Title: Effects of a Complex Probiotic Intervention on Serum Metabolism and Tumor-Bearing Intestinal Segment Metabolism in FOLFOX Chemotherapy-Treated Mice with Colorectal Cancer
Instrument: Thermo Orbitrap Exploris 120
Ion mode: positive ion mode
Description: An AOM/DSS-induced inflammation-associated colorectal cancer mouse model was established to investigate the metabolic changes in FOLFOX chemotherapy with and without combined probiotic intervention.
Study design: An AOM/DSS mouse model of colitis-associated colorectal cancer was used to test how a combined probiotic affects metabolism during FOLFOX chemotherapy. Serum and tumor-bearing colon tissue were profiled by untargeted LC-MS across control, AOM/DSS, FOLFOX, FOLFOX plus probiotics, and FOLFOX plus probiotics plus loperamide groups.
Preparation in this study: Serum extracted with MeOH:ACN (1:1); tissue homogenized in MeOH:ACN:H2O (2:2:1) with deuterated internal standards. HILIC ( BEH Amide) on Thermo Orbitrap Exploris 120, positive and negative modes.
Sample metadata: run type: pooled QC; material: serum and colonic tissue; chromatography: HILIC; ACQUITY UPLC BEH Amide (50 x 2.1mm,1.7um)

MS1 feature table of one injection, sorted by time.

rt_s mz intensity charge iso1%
84 204.086 1.1e5 - -
84 158.117 7.6e5 - -
84 1087.419 1.7e5 - -
84 997.083 1.6e5 - -
84 1088.748 1.6e5 - -
84 500.055 1.2e5 - -
84 1085.420 1.1e5 - -
84 809.589 1.1e5 - -
85 996.416 1.1e5 - -
85 353.232 9.5e4 - -
85 474.552 7.7e4 - -
86 448.342 2.5e6 1 30
86 775.574 1.5e6 1 51
86 452.373 3.6e5 1 31
86 1070.417 2.1e5 - -
86 196.067 1.1e5 - -
86 1086.086 1.1e5 - -
86 1000.411 1.0e5 - -
87 226.082 1.4e6 1 12
87 450.358 2.4e5 - -
87 1141.088 1.2e5 - -
87 1194.593 9.9e4 - -
88 428.374 2.3e6 1 30
88 154.168 2.8e5 - -
88 87.044 2.7e5 - -
88 1001.072 1.1e5 - -
88 111.092 9.5e4 - -
88 827.603 2.1e5 - -
88 364.220 2.0e5 - -
88 1069.081 1.3e5 - -
88 1069.748 1.1e5 - -
88 1089.416 1.1e5 - -
89 832.640 4.2e5 - -
89 446.326 2.8e5 1 40
89 89.402 9.4e4 - -
89 141.066 9.3e4 - -
90 839.699 2.2e5 1 56
90 273.102 1.6e5 - -
90 819.637 1.2e5 - -
90 430.379 1.2e5 - -
90 1039.076 9.1e4 - -
90 90.410 1.4e6 - -
90 90.186 7.4e5 - -
90 198.062 3.3e5 - -
90 181.033 1.6e5 - -
90 290.128 1.5e5 - -
90 594.376 1.4e5 - -
90 1000.410 1.1e5 - -
91 831.637 7.7e5 - -
91 176.078 3.4e5 - -
91 89.290 1.6e5 - -
92 159.051 2.4e6 1 5
92 116.045 7.7e5 - -
92 414.358 3.4e5 1 36
92 203.015 3.0e5 - -
92 792.610 1.3e5 - -
92 218.989 1.1e5 - -
92 979.588 8.5e4 - -
92 149.071 7.2e4 - -
92 833.652 1.5e6 - -
92 89.514 5.3e5 - -
92 828.606 1.7e5 - -
92 845.593 1.6e5 - -
92 277.216 1.2e5 - -
92 169.061 8.3e4 - -
93 166.072 2.0e6 1 8
93 90.521 1.2e6 - -
93 78.399 8.9e5 - -
93 116.107 5.5e5 - -
93 829.619 4.3e5 1 50
93 826.686 1.9e5 - -
93 412.342 1.9e5 - -
93 801.588 1.6e5 1 60
93 795.632 1.4e5 - -
93 820.638 1.0e5 - -
93 838.682 8.8e4 - -
94 90.410 2.5e6 - -
94 89.738 1.1e6 - -
94 422.326 5.9e5 1 34
94 89.849 5.7e5 - -
94 827.702 5.2e5 - -
94 780.609 3.5e5 - -
94 89.625 2.5e5 - -
94 791.603 2.3e5 - -
94 144.102 9.3e4 - -
94 835.666 1.7e6 1 51
94 834.655 8.6e5 - -
95 90.297 8.4e5 - -
95 271.092 5.7e5 - -
95 155.054 2.1e5 - -
95 821.652 1.8e5 1 59
95 871.576 1.7e5 - -
95 841.714 1.1e5 - -
96 90.410 2.8e6 - -
96 133.072 9.5e5 - -
96 779.605 7.2e5 - -
96 793.621 5.1e5 1 48
96 90.633 3.5e5 - -
96 825.684 2.7e5 - -
96 852.643 1.5e5 - -
96 819.738 1.3e5 - -
96 810.654 2.4e6 - -
96 90.186 1.7e6 - -
96 90.521 1.5e6 - -
96 88.853 2.9e5 - -
96 828.705 2.9e5 - -
96 849.624 1.6e5 - -
96 88.964 1.3e5 - -
97 102.128 3.3e6 - -
97 78.175 7.1e5 - -
97 89.962 1.7e5 - -
97 131.081 1.2e5 - -
97 365.550 1.0e5 - -
97 713.004 9.8e4 - -
98 78.511 6.5e5 - -
98 87.295 5.6e5 - -
98 87.407 2.8e5 - -
98 78.622 1.5e5 - -
98 1070.417 1.3e5 - -
98 982.741 1.3e5 - -
98 720.608 1.2e5 - -
98 980.743 1.2e5 - -
98 1086.088 1.1e5 - -
98 818.076 8.6e4 - -
98 781.621 1.6e6 1 52
98 394.295 8.8e5 1 28
98 464.386 1.5e5 - -
98 712.567 1.4e5 - -
99 396.311 1.7e6 1 26
99 81.290 1.2e6 - -
99 78.287 7.5e5 - -
99 130.065 5.6e5 - -
99 997.082 1.7e5 - -
99 999.743 1.6e5 - -
99 711.569 1.5e5 - -
99 124.039 1.0e5 - -
99 88.064 7.5e4 - -
100 386.327 2.5e5 - -
100 729.402 1.1e5 - -
100 830.680 1.1e5 - -
100 126.055 1.1e5 - -
100 976.085 1.1e5 - -
100 500.056 8.8e4 - -
100 130.050 2.9e5 - -
100 88.112 1.5e5 - -
101 126.022 4.7e5 - -
101 128.071 4.1e5 - -
101 168.032 3.7e5 - -
102 102.128 3.1e6 - -
102 81.066 1.7e6 - -
102 208.097 1.6e6 - -
102 77.951 1.5e6 - -
102 79.230 1.2e6 - -
102 79.008 9.6e5 - -
102 79.732 4.0e5 - -
102 264.108 3.5e5 - -
102 302.088 2.9e5 - -
102 771.638 1.5e6 1 51
102 773.652 1.4e6 1 50
102 797.653 1.2e6 1 67
102 902.569 1.0e6 - -
102 112.050 9.9e5 - -
102 708.596 9.4e5 - -
102 118.032 9.3e5 - -
102 836.674 9.1e5 - -
102 81.513 9.1e5 - -
102 84.181 6.3e5 - -
102 627.536 4.9e5 - -
102 360.977 4.2e5 - -
102 526.430 3.7e5 - -
102 87.071 2.8e5 - -
102 84.292 2.1e5 - -
103 715.576 3.2e6 1 40
103 769.561 2.8e6 1 44
103 801.680 2.5e6 1 33
103 677.558 1.5e6 1 53
103 81.177 1.3e6 - -
103 298.114 1.2e6 - -
103 767.542 1.1e6 - -
103 751.575 1.0e6 1 75
103 126.066 8.7e5 - -
103 358.295 6.3e5 - -
103 392.279 6.2e5 - -
103 803.664 6.2e5 - -
103 80.842 5.3e5 - -
103 581.438 4.1e5 - -
103 90.055 3.2e5 - -
103 114.055 2.4e5 - -
104 76.618 2.9e6 - -
104 739.512 1.6e6 - -
104 80.618 1.1e6 - -
104 79.733 1.1e6 - -
104 166.072 1.0e6 - -
104 1079.862 1.0e6 - -
104 115.086 9.2e5 - -
104 82.393 8.7e5 - -
104 781.548 7.6e5 - -
104 1084.825 7.4e5 2 148
104 721.542 6.7e5 - -
104 578.419 5.6e5 - -
